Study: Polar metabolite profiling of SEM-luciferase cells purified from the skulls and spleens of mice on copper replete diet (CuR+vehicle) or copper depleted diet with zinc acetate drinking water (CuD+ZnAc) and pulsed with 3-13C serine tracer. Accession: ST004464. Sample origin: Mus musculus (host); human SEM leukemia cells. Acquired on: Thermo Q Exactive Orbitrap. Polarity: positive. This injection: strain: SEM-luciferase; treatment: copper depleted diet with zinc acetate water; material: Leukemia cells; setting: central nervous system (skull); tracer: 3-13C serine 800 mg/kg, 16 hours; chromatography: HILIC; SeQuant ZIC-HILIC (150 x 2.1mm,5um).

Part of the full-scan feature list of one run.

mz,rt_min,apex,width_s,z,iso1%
428.011,9.30,1.6e8,14,1,17
449.992,9.30,9.1e6,14,1,16
855.037,9.30,6.1e6,11,1,39
611.068,9.30,3.1e6,15,-,-
245.107,9.30,3.1e6,18,1,18
136.061,9.32,7.8e6,10,1,12
102.127,9.34,8.6e6,28,-,-
212.041,9.34,5.9e6,13,1,5
315.047,9.34,4.3e6,13,1,11
166.070,9.34,3.2e6,18,1,8
294.091,9.34,2.6e6,21,-,-
647.424,9.36,6.5e6,95,1,49
74.096,9.36,4.9e6,15,-,-
260.045,9.36,1.5e6,13,1,14
404.987,9.38,2.4e6,14,1,14
191.065,9.38,1.7e6,17,-,-
625.081,9.40,3.5e6,14,1,22
608.054,9.42,3.6e7,13,1,21
204.085,9.42,1.2e7,11,1,8
138.054,9.42,5.2e6,13,1,9
630.036,9.42,3.9e6,11,1,20
130.158,9.44,5.6e6,195,-,-
422.013,9.44,1.8e6,13,1,15
137.045,9.45,3.3e6,5,-,-
184.065,9.45,1.9e6,21,-,-
615.120,9.47,2.5e6,10,1,26
324.045,9.47,1.8e6,13,1,11
749.075,9.49,8.7e6,9,1,24
569.022,9.49,8.7e6,9,1,22
118.086,9.51,1.4e7,21,-,-
231.093,9.51,4.5e6,16,1,11
710.041,9.51,2.8e6,14,1,23
890.098,9.53,3.4e6,10,1,29
142.032,9.57,1.5e6,20,-,-
143.029,9.61,6.7e6,20,1,2
587.031,9.61,1.7e6,13,-,-
283.036,9.63,1.8e8,14,1,6
424.041,9.63,7.6e7,11,1,9
490.043,9.63,2.8e7,13,1,22
565.050,9.63,2.6e7,11,1,13
349.038,9.63,2.5e7,16,1,16
631.058,9.63,1.3e7,10,1,22
706.069,9.63,1.2e7,10,1,17
305.016,9.63,9.6e6,22,-,-
847.092,9.63,5.5e6,9,1,22
772.079,9.63,3.7e6,10,1,26
325.078,9.63,3.2e6,16,1,10
188.175,9.63,2.8e6,21,1,11
776.580,9.63,2.7e6,7,1,18
913.102,9.63,1.5e6,8,1,29
142.026,9.65,2.2e8,18,1,0
137.045,9.65,1.5e7,13,1,11
277.130,9.65,4.9e6,13,1,13
446.020,9.65,3.8e6,15,1,10
131.117,9.65,1.8e6,29,-,-
164.008,9.67,9.2e6,30,1,3
118.086,9.72,1.4e7,10,-,-
136.061,9.72,3.6e6,6,-,-
804.048,9.74,1.5e6,7,1,12
104.107,9.76,6.7e7,9,-,-
205.033,9.78,1.4e6,34,-,-
88.112,9.80,3.2e6,14,-,-
293.088,9.84,8.6e6,25,-,-
104.107,9.86,7.4e7,7,-,-
465.049,9.88,3.8e6,12,1,12
88.112,9.91,4.1e6,7,-,-
112.050,9.91,2.5e6,17,-,-
102.127,9.93,9.8e6,60,1,8
136.061,9.93,4.0e6,15,-,-
476.063,9.93,1.6e6,13,1,13
335.060,9.95,8.5e6,13,1,10
263.116,9.95,1.9e6,13,1,12
104.107,10.03,6.3e7,15,-,-
338.062,10.03,2.4e6,14,1,10
233.109,10.07,1.7e6,13,1,10
136.061,10.09,3.8e6,15,-,-
499.993,10.09,1.7e6,14,1,19
482.967,10.09,1.6e6,14,1,16
223.071,10.11,5.3e6,15,1,12
588.052,10.14,3.5e6,13,1,18
469.020,10.14,1.5e6,14,1,14
447.042,10.16,3.4e7,14,1,13
324.045,10.16,1.6e7,16,1,11
112.050,10.20,3.5e6,13,1,5
346.025,10.20,2.2e6,15,1,11
104.107,10.36,1.9e7,7,-,-
88.112,10.36,5.3e6,31,1,7
287.054,10.39,1.8e6,15,1,8
136.061,10.43,7.8e6,9,1,12
428.011,10.43,5.6e6,22,1,17
648.987,10.43,4.7e6,16,1,21
348.054,10.45,3.6e6,25,1,17
507.970,10.47,1.7e8,16,1,17
529.953,10.47,7.4e6,17,1,16
212.093,10.47,6.1e6,56,-,-
570.965,10.47,2.4e6,16,1,34
584.054,10.49,1.1e7,15,1,19
104.106,10.53,2.3e7,7,-,-
911.977,10.55,2.0e6,12,1,30
88.112,10.57,5.6e6,12,-,-
444.354,10.57,1.8e6,303,1,30
404.987,10.59,2.9e7,16,1,10
291.120,10.59,2.3e6,12,1,11
364.048,10.60,2.4e7,13,1,14
422.013,10.60,2.1e7,15,1,10
152.056,10.60,3.0e6,14,1,9
426.966,10.60,2.7e6,15,1,12
104.106,10.62,2.7e7,6,-,-
386.028,10.62,1.4e6,15,1,16
177.050,10.68,1.4e6,14,-,-
104.107,10.78,3.4e7,21,-,-
88.112,10.78,5.2e6,24,-,-
375.095,10.84,1.2e7,14,1,15
427.070,10.89,2.3e6,14,1,18
617.915,10.93,1.9e6,27,-,-
277.093,10.95,2.9e6,13,1,12
706.193,10.99,1.5e6,28,-,-
242.636,11.03,2.6e6,17,2,29
618.165,11.03,1.7e6,24,-,-
425.984,11.03,1.7e6,15,-,-
404.003,11.05,1.7e7,14,1,10
618.040,11.05,1.8e6,30,-,-
88.112,11.11,4.8e6,52,-,-
136.061,11.14,4.2e6,93,-,-
74.096,11.18,6.7e6,197,-,-
238.033,11.30,2.5e6,13,1,8
746.065,11.32,3.0e6,14,1,33
175.143,11.42,3.6e6,19,-,-
203.148,11.45,3.1e7,19,1,10
613.125,11.53,1.9e7,13,1,28
307.071,11.53,1.6e6,13,2,25
322.063,11.53,1.4e6,14,1,10
709.901,11.59,3.5e6,40,-,-
710.045,11.59,2.9e6,43,1,8
710.188,11.59,2.6e6,39,-,-
709.758,11.59,2.3e6,40,-,-
710.331,11.59,2.0e6,30,-,-
621.285,11.65,1.4e6,35,-,-
501.972,11.67,2.4e7,14,1,11
506.926,11.67,3.9e6,15,1,12
621.535,11.67,1.5e6,23,-,-
484.946,11.69,3.1e7,14,1,10
621.410,11.69,1.7e6,35,-,-
444.006,11.76,1.8e7,14,1,15
258.102,11.76,3.5e6,5,-,-
215.014,11.86,2.9e6,14,-,-
361.023,11.88,1.8e6,21,1,15
365.030,11.90,4.0e6,12,1,15
828.058,11.90,1.6e6,20,3,83
827.891,11.92,1.4e6,52,3,103
606.050,11.99,2.1e6,14,1,21
483.962,12.01,1.9e7,14,1,10
505.942,12.01,1.5e6,15,1,11
262.043,12.07,1.8e6,113,-,-
464.052,12.21,7.7e6,13,1,21
306.081,12.26,1.8e6,12,1,12
189.159,12.32,4.3e6,22,1,10
369.231,12.40,1.5e6,26,1,19
424.079,12.42,1.5e6,13,1,19
191.138,12.57,3.3e6,19,1,9
116.070,12.65,6.6e6,28,1,5
133.097,12.65,4.5e6,22,1,6
115.086,12.65,1.4e6,27,-,-
523.964,12.73,1.6e7,13,1,15
250.032,12.73,1.8e6,15,1,10
545.947,12.73,1.5e6,14,1,16
189.134,12.91,1.5e6,26,1,9
161.128,13.04,3.6e6,20,1,8
455.055,13.10,2.7e6,13,1,18
74.096,13.45,6.3e6,38,-,-
344.042,13.57,2.5e7,13,1,14
665.094,13.57,7.6e6,8,1,26
360.016,13.57,4.0e6,12,1,14
322.063,13.59,5.7e7,13,1,13
367.116,13.59,6.7e6,10,1,16
304.054,13.59,5.7e6,13,1,14
276.062,13.59,2.1e6,13,1,11
194.044,13.59,1.5e6,13,1,12
286.046,13.59,1.4e6,13,1,13
468.153,13.65,2.4e6,9,1,22
714.777,13.67,1.5e6,36,-,-
246.175,13.68,3.7e6,22,1,14
147.112,13.78,7.0e7,21,1,7
130.086,13.78,2.0e7,21,1,6
155.126,13.78,3.4e6,9,-,-
84.080,13.78,2.2e6,22,1,7
118.086,13.86,1.5e7,266,-,-
188.175,13.86,9.3e6,55,1,9
137.103,13.86,1.7e6,20,-,-
714.693,13.88,1.6e6,29,-,-
74.096,14.15,6.4e6,47,-,-
175.118,14.29,1.1e8,28,1,7
88.112,14.35,2.1e6,6,-,-
185.126,14.38,1.7e7,28,-,-
176.115,14.38,1.6e6,29,-,-
189.134,14.73,3.0e6,22,-,-
74.096,14.77,5.3e6,5,-,-
74.096,14.87,5.7e6,14,-,-
74.096,15.11,5.7e6,4,-,-
74.096,15.44,6.5e6,6,-,-
74.096,15.58,6.6e6,11,-,-
74.096,15.73,6.6e6,9,-,-
74.096,15.85,6.3e6,7,-,-
338.328,16.09,1.8e6,107,-,-
74.096,16.11,6.9e6,12,-,-
74.096,16.40,6.3e6,8,-,-
74.096,16.64,6.1e6,8,-,-
74.096,16.75,5.6e6,25,-,-
128.953,17.29,2.2e6,25,-,-
74.096,17.39,4.4e6,5,-,-
